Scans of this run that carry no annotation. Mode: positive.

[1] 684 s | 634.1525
# mz,RA
135.1190,14
223.0584,17
225.0547,17
301.0505,20
357.0688,38
358.0621,14
372.1015,18
373.0992,17
374.0971,21
432.0889,15
630.4924,16
631.4418,18
632.4567,14
634.1481,100

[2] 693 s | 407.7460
# mz,RA
81.0629,14
95.0805,11
124.9988,12
155.9990,18
163.0112,30
184.0708,100
239.2414,13
287.1422,14
337.1639,43
352.1824,23
371.7646,12
377.2321,25
380.3990,14
405.1995,14

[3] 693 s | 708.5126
# mz,RA
184.0731,34
327.0772,19
383.1425,24
439.1996,39
440.2032,14
495.2674,55
496.2634,17
551.3283,44
552.3322,22
607.3912,71
608.3992,24
663.4528,66
664.4539,27
708.5115,100

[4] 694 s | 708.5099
# mz,RA
184.0720,35
327.0736,17
383.1406,20
439.2013,31
495.2684,62
496.2716,10
551.3254,37
552.3300,17
607.3890,42
608.3939,20
663.4515,71
664.4592,30
665.4601,11
708.5105,100

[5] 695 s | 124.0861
# mz,RA
115.9580,1
124.0852,100

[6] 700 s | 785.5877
# mz,RA
124.0854,5
124.9988,3
146.9796,3
184.0716,100
185.0738,5
598.4932,2
603.5389,3
605.5528,2
642.5932,2
722.4840,1
781.5626,4
782.5710,15
783.5668,6
785.5908,12

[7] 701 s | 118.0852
# mz,RA
106.0157,4
118.0841,100

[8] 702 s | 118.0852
# mz,RA
116.9713,5
117.0117,13
117.0565,5
117.9592,31
118.0851,100

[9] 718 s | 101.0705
# mz,RA
98.0055,4
101.0708,100

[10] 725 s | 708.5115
# mz,RA
184.0739,14
439.1989,7
495.2706,11
496.2665,8
607.3932,11
663.4529,8
664.4491,9
705.1674,12
705.5269,8
706.1517,100
706.4860,77
706.5452,9
706.8199,74
708.5203,28

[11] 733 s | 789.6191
# mz,RA
86.0965,2
124.9993,6
184.0717,100
185.0742,7
186.0775,2
603.5350,3
604.5423,2
605.5503,3
785.5837,11
786.5273,1
786.5904,9
787.5870,4
787.6694,4
789.6205,14

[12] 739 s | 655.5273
# mz,RA
223.1373,4
247.1342,6
264.1310,4
282.9873,3
307.2628,6
309.2780,5
335.2168,5
339.1622,4
339.2887,3
511.5623,3
617.3950,4
652.2059,5
653.5450,6
655.5265,100

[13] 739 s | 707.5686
# mz,RA
184.0708,11
273.1864,8
314.2809,8
340.3158,9
383.2643,9
548.5201,8
566.5539,100
567.5552,41
568.5563,17
663.4595,8
704.5002,22
704.8277,9
705.5544,7
707.5723,31

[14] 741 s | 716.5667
# mz,RA
184.0696,84
185.0709,11
252.2678,24
264.2664,100
282.2819,17
518.4928,15
536.4959,39
537.5035,13
577.5123,23
698.5525,38
699.5627,24
714.1799,15
714.3856,12
714.5121,11

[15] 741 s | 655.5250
# mz,RA
135.1181,4
174.1445,5
199.9197,4
215.1399,5
247.1249,7
259.1938,4
259.2208,5
291.1539,6
346.2430,13
588.5175,6
615.4182,6
645.4338,4
652.4949,5
655.5237,100

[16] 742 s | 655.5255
# mz,RA
123.1167,3
275.1615,8
287.0523,3
309.2776,3
310.2890,3
327.3300,4
346.2443,5
591.4600,3
617.5531,7
618.5582,4
652.5211,3
653.4696,4
653.5237,8
655.5281,100

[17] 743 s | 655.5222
# mz,RA
163.1465,2
198.0155,2
202.1595,2
275.1599,3
291.1530,2
321.8965,2
335.2142,2
346.2506,2
348.2694,2
558.8192,2
617.5545,3
653.3605,2
653.4929,3
655.5270,100

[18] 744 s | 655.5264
# mz,RA
233.1517,2
275.1584,3
305.2534,1
307.1819,2
345.2411,2
363.2455,2
405.3651,2
571.4999,2
617.5390,3
618.5447,3
638.0435,2
652.5085,4
653.5099,9
655.5241,100

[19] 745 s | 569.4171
# mz,RA
85.1003,6
180.1088,7
189.1247,6
191.1002,17
205.1257,6
240.2720,5
290.1879,7
290.8027,5
312.3207,6
566.3788,7
567.3564,10
567.3994,14
567.4896,5
569.4116,100

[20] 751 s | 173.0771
# mz,RA
130.0602,31
133.9214,11
158.0649,14
173.0758,100

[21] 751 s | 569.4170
# mz,RA
111.1127,11
177.1312,5
191.1072,10
201.1504,6
266.2484,5
290.1882,8
311.3250,5
404.7083,5
478.7637,5
510.5475,5
566.4124,8
567.3981,12
567.4843,7
569.4156,100

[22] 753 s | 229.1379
# mz,RA
116.9739,7
119.9728,7
145.9570,8
185.0830,10
205.9892,6
211.1250,8
213.1252,9
229.1397,100

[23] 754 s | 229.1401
# mz,RA
119.9734,7
145.9482,13
172.0894,5
186.9780,17
188.1026,7
190.8928,5
229.1395,100

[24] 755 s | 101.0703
# mz,RA
98.0103,5
101.0702,100

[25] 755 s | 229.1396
# mz,RA
119.9709,10
120.9596,6
121.9719,5
147.9489,11
181.9893,10
182.0912,9
186.9802,9
188.1123,9
189.1101,5
190.0992,7
200.9784,10
229.1419,100

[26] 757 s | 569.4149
# mz,RA
135.1153,9
149.1312,5
180.0745,7
206.1274,6
219.0940,9
236.2277,6
282.2901,7
284.2992,6
301.2779,6
306.1319,5
515.4290,7
566.4136,7
567.2856,7
569.4146,100

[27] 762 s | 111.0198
# mz,RA
79.0258,8
88.0039,79
89.0006,15
97.0095,100
97.0348,10
99.8806,17
100.0148,29
106.0139,32
107.0111,20
109.0148,17

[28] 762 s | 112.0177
# mz,RA
89.0029,100
90.0024,20
93.0009,21
97.0078,63
98.0077,70
100.0125,24
106.0142,26
107.0174,47
109.0191,32

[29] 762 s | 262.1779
# mz,RA
141.0719,19
149.0615,15
179.1292,16
205.1094,9
237.9939,8
256.0081,5
262.1777,100

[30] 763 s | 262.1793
# mz,RA
90.9788,11
217.8620,10
228.8868,11
233.9005,10
237.9914,7
256.8834,9
259.0645,13
259.1887,6
262.1793,100

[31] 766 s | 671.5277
# mz,RA
154.1273,7
193.1206,10
207.1318,8
275.1592,7
307.2640,8
365.2674,9
390.1978,7
426.2412,8
668.4927,10
668.5343,8
669.3919,13
669.5057,100
669.9506,10
669.9719,11

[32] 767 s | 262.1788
# mz,RA
147.0825,20
187.1384,8
201.1621,7
235.8892,9
248.1084,8
248.8926,11
260.1765,10
262.1778,100

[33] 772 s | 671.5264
# mz,RA
123.0843,4
147.1147,6
263.1552,4
293.1702,3
347.2565,4
364.2530,6
650.5779,4
668.0605,4
668.4530,4
668.5120,5
669.4039,3
669.5110,26
669.9318,5
671.5188,100

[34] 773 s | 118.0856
# mz,RA
76.9307,8
118.0865,100

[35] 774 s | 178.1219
# mz,RA
119.0511,7
120.0539,7
150.0892,6
155.9263,4
178.1238,100

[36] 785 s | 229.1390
# mz,RA
119.9749,15
141.9795,6
145.9565,14
149.0903,7
164.9613,5
181.9747,10
182.9779,6
183.9690,6
185.9550,9
186.9509,7
186.9798,13
190.0923,8
202.9010,5
229.1384,100

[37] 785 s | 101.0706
# mz,RA
89.0087,12
98.0060,10
101.0712,100

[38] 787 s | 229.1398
# mz,RA
119.9710,7
132.0908,10
142.9874,12
165.9668,10
168.0700,14
173.0934,7
181.9702,8
186.1506,7
189.1156,9
211.1265,9
229.1420,100

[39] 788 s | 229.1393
# mz,RA
119.9742,10
121.9716,7
149.0759,4
156.9831,8
158.1169,11
163.9627,8
182.8932,8
186.9810,18
211.1203,7
229.1399,100

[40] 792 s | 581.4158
# mz,RA
164.9175,15
168.0661,12
201.0885,100
219.1042,23
223.1260,14
275.1579,64
276.1609,16
296.3372,12
315.1558,13
353.2085,15
453.2604,15
562.5463,15
578.5117,13
581.4128,33

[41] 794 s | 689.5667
# mz,RA
121.1049,6
203.0934,5
287.0035,7
389.7714,5
421.7563,6
463.3148,6
594.5193,7
652.4812,6
686.4539,21
686.5056,10
686.5821,7
687.5057,24
687.5716,11
689.5718,100

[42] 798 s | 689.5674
# mz,RA
137.1314,6
151.0836,6
175.1459,6
223.1756,6
447.2940,6
477.3642,6
549.4911,9
570.3701,7
606.9758,9
686.5043,6
686.5438,15
687.5233,16
687.5969,5
689.5684,100

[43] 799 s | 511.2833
# mz,RA
142.9371,100
143.9363,9
144.9347,7
187.1843,7
256.2591,7
274.2712,7
274.8090,8
279.2277,7
283.1799,6
463.3594,6
495.3964,6
509.2530,6
509.3285,9
511.2807,33

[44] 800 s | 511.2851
# mz,RA
119.0833,5
133.9054,7
142.9370,100
144.9384,7
150.1374,4
151.0952,5
159.1190,4
207.0731,4
256.2592,4
339.1662,5
399.0450,7
494.4847,14
497.5017,4
509.3511,5

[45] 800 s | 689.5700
# mz,RA
255.1525,4
292.3039,4
362.2451,4
370.3579,5
617.5751,4
651.4898,5
685.5107,4
686.4658,18
686.5140,7
686.5637,12
686.8846,5
687.4320,7
687.5219,30
689.5696,100

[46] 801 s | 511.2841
# mz,RA
102.0686,4
142.9367,100
144.9392,4
153.0196,3
160.9435,4
188.1465,4
197.0748,4
199.0292,3
467.3509,6
486.7958,5
495.4942,4
508.2812,5
509.3934,4
511.2810,28

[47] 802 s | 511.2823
# mz,RA
91.9813,6
142.9376,100
160.9455,11
183.9600,5
264.2498,6
363.2287,6
372.8181,8
374.1512,9
393.2287,10
452.3229,7
473.3788,8
505.2895,9
508.4401,6
511.2754,13

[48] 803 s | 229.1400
# mz,RA
130.0855,10
145.9528,8
147.9524,7
173.0677,9
186.9709,6
189.1100,10
190.1005,7
206.9890,8
211.1178,8
229.1416,100

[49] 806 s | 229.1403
# mz,RA
143.9607,6
145.9578,8
149.0762,5
177.9529,5
181.9659,5
184.8875,15
186.9799,12
189.0763,5
212.1115,4
229.1412,100

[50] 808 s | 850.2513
# mz,RA
223.0636,38
225.0403,24
285.0084,58
297.0775,22
299.0584,77
300.0623,30
355.0659,100
357.0719,24
371.1012,69
372.1038,37
373.0933,26
429.0908,23
445.1230,75
850.2612,49

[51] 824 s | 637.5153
# mz,RA
183.0833,3
203.8223,3
291.2717,2
295.2649,2
330.2537,28
331.2518,8
366.1898,2
571.4847,4
589.4283,3
593.5992,3
634.3812,3
635.1436,3
635.4979,11
637.5141,100

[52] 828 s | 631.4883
# mz,RA
267.1312,29
324.2008,52
418.2475,17
474.3127,63
475.3172,17
530.3826,37
531.3740,19
586.4347,100
587.4431,35
628.0873,16
628.4029,21
628.5363,19
629.4520,32
629.5130,61

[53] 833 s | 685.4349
# mz,RA
147.1110,4
151.1560,5
235.1360,4
264.2805,5
280.2668,5
296.1483,4
324.2072,9
345.2173,4
384.1391,5
547.4645,5
631.4590,10
683.4700,4
683.5534,10
685.4333,100

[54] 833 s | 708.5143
# mz,RA
327.0766,17
439.1997,29
495.2654,93
496.2777,30
551.3229,87
552.3296,29
607.3925,78
608.3927,19
637.5191,17
663.4507,100
664.4578,46
705.4793,19
705.5524,29
708.5082,99

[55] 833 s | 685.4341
# mz,RA
101.0706,3
188.1174,3
215.1780,3
366.2006,3
498.4171,3
574.0635,4
617.1608,3
627.4847,3
631.4551,8
653.4988,3
682.5593,3
683.4691,6
683.5598,17
685.4359,100

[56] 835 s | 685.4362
# mz,RA
132.0985,2
249.1455,4
291.1561,4
308.2576,2
346.2347,2
507.7719,2
552.0468,2
573.5291,2
631.4639,4
682.6369,2
683.4295,2
683.5089,2
683.5684,4
685.4370,100

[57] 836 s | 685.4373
# mz,RA
142.9414,1
214.1346,1
267.1323,2
277.1405,1
296.3375,1
300.2248,1
349.2675,1
361.2376,1
463.3906,1
619.5740,1
682.6350,2
683.5607,8
683.6358,1
685.4357,100

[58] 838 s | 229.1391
# mz,RA
108.0557,9
126.9668,9
128.1066,5
145.9516,9
148.0816,9
186.9659,7
211.1281,8
229.1372,100

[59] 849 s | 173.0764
# mz,RA
130.0591,6
133.9300,5
169.9525,6
173.0773,100

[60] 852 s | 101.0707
# mz,RA
86.3155,4
94.9463,4
101.0711,100

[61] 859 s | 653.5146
# mz,RA
215.0277,5
322.7082,4
336.7229,4
380.2416,4
381.9295,4
575.9402,4
591.4749,7
632.6391,13
633.4548,6
633.6529,6
651.1257,8
651.7025,10
651.9537,22
653.5104,100

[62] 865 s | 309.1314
# mz,RA
95.0798,12
155.0443,9
307.1777,10
307.2626,8
309.1324,100

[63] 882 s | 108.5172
# mz,RA
87.0028,49
94.0088,26
96.0105,48
97.9497,15
98.0141,100
107.0023,14

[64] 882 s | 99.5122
# mz,RA
74.9365,2
79.0002,12
79.9979,6
88.0042,52
89.0024,4
91.0072,3
92.9487,3
93.0004,4
96.9790,2
97.0095,100
97.0822,2
98.0080,33

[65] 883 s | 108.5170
# mz,RA
78.0005,13
86.0062,4
87.0043,100
88.0057,4
89.0085,9
96.0093,36
97.0192,6
97.8623,2
98.0130,40
98.9494,5
99.9461,5
100.0148,5

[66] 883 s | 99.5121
# mz,RA
78.0010,6
78.9984,12
83.9984,3
87.0030,15
87.9480,3
88.0044,41
88.9999,7
92.9468,6
96.0089,18
96.9703,3
97.0094,100
97.9858,3
98.0067,10

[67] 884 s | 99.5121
# mz,RA
74.9387,14
77.9996,5
78.9988,13
87.0050,100
88.0044,71
90.0055,4
91.0286,5
93.0046,4
96.0088,92
97.0098,94
98.0057,16

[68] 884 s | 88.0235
# mz,RA
77.0008,10
77.9987,27
79.9979,13
86.0061,100

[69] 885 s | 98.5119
# mz,RA
74.9018,4
77.9998,16
79.9981,4
86.0059,5
87.0042,100
88.0049,16
89.0030,3
95.0116,8
96.0100,73
96.0591,1
97.0089,24

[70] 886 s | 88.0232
# mz,RA
77.9978,100
79.0017,23
86.0068,63

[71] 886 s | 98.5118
# mz,RA
77.9995,7
78.9981,2
82.9944,6
86.0077,4
87.0042,100
88.0049,12
88.0221,3
90.0086,2
90.9304,2
90.9466,3
94.9861,4
95.0110,6
96.0090,76
97.0078,12

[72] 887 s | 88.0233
# mz,RA
77.0008,20
77.9985,76
82.9944,24
85.9186,8
86.0064,100
86.0901,7

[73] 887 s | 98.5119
# mz,RA
78.0009,11
78.9971,5
85.9398,2
85.9642,2
86.0061,6
87.0040,100
87.0340,2
88.0055,10
88.0232,3
89.0030,2
90.0110,4
90.9501,3
96.0093,76
97.0101,7

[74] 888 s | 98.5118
# mz,RA
74.9529,4
78.0003,16
79.0214,4
82.9959,3
86.0047,13
87.0037,100
87.1198,4
88.0042,21
88.9990,7
90.9497,8
95.0111,9
95.9828,6
96.0092,92
97.0107,12

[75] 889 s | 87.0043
# mz,RA
77.0013,47
77.9978,52
82.9825,35
84.0153,44
85.0053,31
87.0055,100

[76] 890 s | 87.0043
# mz,RA
75.0106,44
83.0118,29
84.0140,41
87.0036,100

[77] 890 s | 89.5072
# mz,RA
77.9994,10
82.9962,2
86.0064,10
87.0042,100
87.0556,1

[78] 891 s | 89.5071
# mz,RA
77.0032,2
77.9988,14
86.0074,7
87.0043,100

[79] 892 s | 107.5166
# mz,RA
77.0022,26
84.0153,20
85.9374,8
86.0063,100
87.0039,15
89.9638,6
93.0189,49
95.0122,9
96.0075,7
97.9518,11
98.0208,10
104.0173,11
105.0287,10

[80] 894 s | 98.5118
# mz,RA
77.0018,2
77.9997,15
82.9949,4
86.0070,7
87.0039,100
87.0917,2
88.0050,5
88.9555,2
90.9454,3
94.0622,2
95.0145,2
96.0090,62
96.9963,2
97.0112,5

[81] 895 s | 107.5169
# mz,RA
77.0003,16
77.9969,12
79.0187,11
79.9413,10
84.0142,16
86.0059,100
87.0033,30
88.9568,17
93.0205,94
95.0123,37
97.9523,11
98.0148,15
104.0347,15
105.0207,13

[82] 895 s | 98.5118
# mz,RA
77.9870,3
77.9999,12
82.9959,2
86.0066,4
87.0044,100
87.0854,3
88.0038,2
89.0015,1
89.9603,1
90.0078,2
90.9463,3
95.0125,3
96.0086,69
97.0086,2

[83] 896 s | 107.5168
# mz,RA
76.9630,8
77.9981,12
81.9605,8
82.9785,11
84.0103,12
86.0065,100
86.0337,9
87.0018,15
90.9448,9
93.0189,23
94.0230,8
95.0135,47
96.0117,16
105.0303,31

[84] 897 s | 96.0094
# mz,RA
77.0015,2
77.9988,4
79.9450,2
81.9382,2
85.0064,2
86.0061,13
86.9787,2
87.0046,100
88.0066,1
88.9562,1
90.9471,14
96.0098,25

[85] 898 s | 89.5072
# mz,RA
77.0035,1
77.9991,9
81.9389,1
83.0001,1
86.0063,8
87.0045,100
87.0655,1
88.0065,2

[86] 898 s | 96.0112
# mz,RA
77.0050,2
78.0001,12
82.9970,3
85.0085,2
86.0075,16
86.0309,1
86.9040,1
87.0044,100
90.9480,2
94.0146,1
96.0098,35

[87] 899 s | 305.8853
# mz,RA
127.8641,30
141.0688,15
174.8972,16
191.8830,17
198.8934,24
200.0623,15
213.0007,17
215.9029,24
220.9900,20
235.8727,32
253.8807,100
264.8699,56
279.8792,18
281.8672,30

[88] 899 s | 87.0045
# mz,RA
77.0028,3
77.9985,9
78.9987,1
79.9424,1
82.9940,2
84.9594,4
87.0045,100

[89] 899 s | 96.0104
# mz,RA
77.0011,2
77.9987,11
81.9977,1
82.9986,3
84.0157,1
85.0067,1
86.0069,22
86.0992,2
87.0045,100
88.0064,1
88.9527,2
90.9484,7
92.9559,1
96.0094,33

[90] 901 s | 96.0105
# mz,RA
77.0023,4
77.9993,11
81.9987,1
86.0066,10
86.8845,1
86.9490,1
87.0048,100
88.9541,2
90.9477,6
90.9889,1
91.0217,2
93.0218,1
94.0651,3
96.0099,25

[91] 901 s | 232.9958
# mz,RA
84.9604,16
102.9679,20
128.9495,25
132.9591,29
135.9478,15
145.9654,17
148.9891,30
149.9615,21
164.9823,50
189.9979,16
191.9759,25
192.9787,100
209.0431,20
226.9558,22

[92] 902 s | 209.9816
# mz,RA
79.0000,12
84.9611,100
98.9775,14
113.9537,15
130.9639,24
141.0540,13
143.9733,12
143.9956,31
151.0263,12
170.9228,14
179.1130,16
184.9861,32
201.8560,14
207.8948,15

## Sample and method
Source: Mus musculus
MS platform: maXis
Preparation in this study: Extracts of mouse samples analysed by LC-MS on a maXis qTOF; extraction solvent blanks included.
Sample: model: MUP-uPA; genotype: wild type
Data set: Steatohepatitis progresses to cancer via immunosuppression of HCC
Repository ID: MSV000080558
